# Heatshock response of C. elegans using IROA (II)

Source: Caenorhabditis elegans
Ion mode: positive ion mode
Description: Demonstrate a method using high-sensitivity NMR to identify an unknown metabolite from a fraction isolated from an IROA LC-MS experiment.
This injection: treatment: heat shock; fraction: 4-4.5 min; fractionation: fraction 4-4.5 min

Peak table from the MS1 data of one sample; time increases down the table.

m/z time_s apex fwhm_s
114.0735 367 5.7e5 21
251.1853 369 1.4e6 6
273.1672 369 6.0e5 5
401.2621 369 9.7e5 3
386.2385 369 5.2e5 3
235.1540 369 1.0e6 8
230.1334 370 4.6e6 3
221.1034 370 4.3e6 3
224.1134 370 3.7e6 3
232.1401 370 1.9e6 3
225.1167 370 1.5e6 3
233.1433 370 2.9e6 3
222.1068 370 2.8e6 3
220.0969 370 1.9e6 3
229.1290 370 1.8e6 2
231.1366 370 1.4e6 3
223.1098 370 1.3e6 3
228.1237 370 7.0e5 3
223.1069 371 8.3e5 3
276.1458 371 6.1e5 3
269.1227 372 9.0e5 3
270.1260 372 7.9e5 3
263.1026 372 5.9e5 3
175.1330 372 5.6e5 6
252.2169 373 4.3e6 6
117.0910 373 2.3e6 4
222.1700 373 2.2e6 3
193.9738 373 5.7e6 223
208.0394 373 5.6e6 272
423.2751 373 8.9e5 3
189.1486 374 5.7e5 6
408.2513 374 5.5e5 3
182.1904 374 2.7e6 3
131.1067 376 3.6e6 11
179.0638 376 5.4e5 5
74.0965 376 2.6e6 397
109.1013 376 8.6e5 4
202.1438 377 1.5e6 3
184.1333 377 1.5e6 3
198.1489 377 1.0e6 7
216.1595 378 1.1e6 8
445.2883 378 5.6e5 3
217.1547 378 5.0e5 3
144.1384 378 8.1e5 53
230.1443 379 6.3e5 12
252.1152 379 5.9e5 3
251.1121 379 5.8e5 3
73.0649 380 1.7e6 12
81.5205 381 1.6e6 8
321.1308 382 3.6e6 3
299.1489 382 1.8e6 3
316.1755 382 7.0e5 3
135.0805 382 6.2e5 3
222.1700 382 5.9e5 3
165.0759 382 5.7e5 3
217.1071 384 1.7e6 3
239.0889 384 1.0e6 3
202.1438 384 5.9e5 3
237.1696 384 9.9e5 19
185.1173 384 9.5e5 3
234.1336 384 9.4e5 3
167.1066 384 7.4e5 4
354.2486 384 6.9e5 12
267.1567 385 5.1e5 4
227.1641 385 6.2e5 4
134.0713 387 6.0e5 5
119.0897 387 5.3e5 279
103.0754 387 5.2e5 20
127.1118 388 5.8e5 17
155.0468 389 1.0e6 5
216.1595 391 1.5e6 3
142.1227 395 1.8e6 4
89.0597 395 1.4e6 3
107.0703 396 3.9e6 3
81.5205 396 1.5e6 23
130.0863 396 1.1e6 3
208.1907 396 9.7e5 2
398.2750 396 9.1e5 8
117.1104 396 5.7e5 384
469.2772 397 9.2e5 3
268.2118 399 8.1e5 17
200.0954 400 1.8e6 3
193.0720 400 1.8e6 3
196.0820 400 1.4e6 3
203.1054 400 1.1e6 3
194.0753 400 9.5e5 3
202.1023 400 8.5e5 3
199.0923 400 6.9e5 3
195.0789 400 5.5e5 3
201.0989 400 5.5e5 3
197.0854 400 5.1e5 3
251.1617 400 5.0e5 4
235.1540 402 1.6e6 5
287.2329 402 1.2e6 3
309.2148 402 1.1e6 3
252.1806 402 5.7e5 5
257.1359 402 7.7e5 5
101.0598 402 7.1e5 8
149.0598 402 5.3e5 17
211.0967 402 4.9e5 17
233.0785 403 2.0e6 14
442.3012 405 7.9e5 6
207.1592 411 3.0e6 3
224.1857 411 1.3e6 3
486.3275 411 6.6e5 5
81.5205 412 1.2e6 9
269.0996 412 6.7e5 6
177.1486 413 2.1e6 4
199.1304 413 4.9e5 4
191.1278 414 1.4e6 4
233.2013 414 5.4e5 6
247.0917 415 1.2e6 9
323.1279 415 8.3e5 10
282.1013 415 1.2e6 10
304.0832 415 5.6e5 11
269.0736 415 5.3e5 10
210.1489 415 4.9e5 3
216.1595 416 3.1e6 3
198.1490 416 2.9e6 3
238.1414 416 2.6e6 3
192.1748 416 5.5e5 23
155.0469 417 1.4e6 3
200.1435 417 7.1e5 9
263.1853 418 1.2e6 7
280.2119 418 6.4e5 7
245.1748 418 6.0e5 7
285.1673 419 1.3e6 7
231.1703 420 4.7e5 4
81.5205 423 1.2e6 18
191.1278 423 1.1e6 4
268.2118 424 6.3e5 3
251.1853 424 5.5e5 3
251.1618 426 7.4e5 3
211.1693 426 6.5e5 3
323.1465 426 6.3e5 23
113.0962 427 6.3e5 5
177.1486 427 5.3e5 3
318.1911 427 1.1e6 25
233.0785 428 1.6e6 3
289.2009 429 6.4e5 5
324.2380 430 5.3e6 5
329.1934 430 1.7e6 5
307.2115 430 1.6e6 5
352.2693 430 5.0e5 5
158.1904 431 7.9e5 4
221.1748 431 5.4e5 9
151.1119 433 5.8e5 3
258.1701 433 6.4e5 15
177.1486 435 3.6e6 3
199.1303 435 1.0e6 3
101.0962 435 6.8e5 6
342.2640 435 5.2e5 4
230.1751 435 2.6e6 5
212.1646 436 1.6e6 5
191.1278 436 2.3e6 3
252.1570 436 9.1e5 6
101.0598 436 8.7e5 3
208.1544 436 5.8e5 3
136.0217 436 8.1e5 26
233.2013 437 1.0e6 4
228.1595 437 9.0e5 4
210.1489 437 6.1e5 3
266.1726 437 6.2e5 3
373.2197 439 1.6e6 4
351.2377 439 1.0e6 4
81.5205 439 1.0e6 3
269.0736 440 6.6e5 3
247.0917 440 1.8e6 3
282.1013 440 1.6e6 3
323.1279 440 1.1e6 3
304.0832 440 7.0e5 3
449.2125 440 5.8e5 2
303.1203 441 6.8e5 2
216.1747 441 4.9e5 11
81.5205 442 9.9e5 5
175.1165 443 3.6e6 24
191.1278 443 1.8e6 4
101.0598 443 7.9e5 4
125.9862 444 5.3e6 6
417.2459 445 1.2e6 4
144.9822 445 8.5e5 132
113.0962 446 7.1e5 4
125.9862 447 5.4e6 7
216.1959 447 1.3e6 4
238.1777 447 6.7e5 5
81.5205 448 1.1e6 6
262.1286 449 7.5e5 56
461.2722 450 6.8e5 5
222.1278 452 1.0e6 10
206.1904 452 7.2e5 13
212.1645 453 1.8e6 3
141.1274 453 6.6e5 5
125.9862 453 5.2e6 11
230.1751 453 2.9e6 3
252.1570 453 1.2e6 3
228.1595 454 1.1e6 3
81.5205 454 1.0e6 7
500.3430 455 5.3e6 4
233.1748 455 1.1e6 6
368.2643 456 4.8e5 3
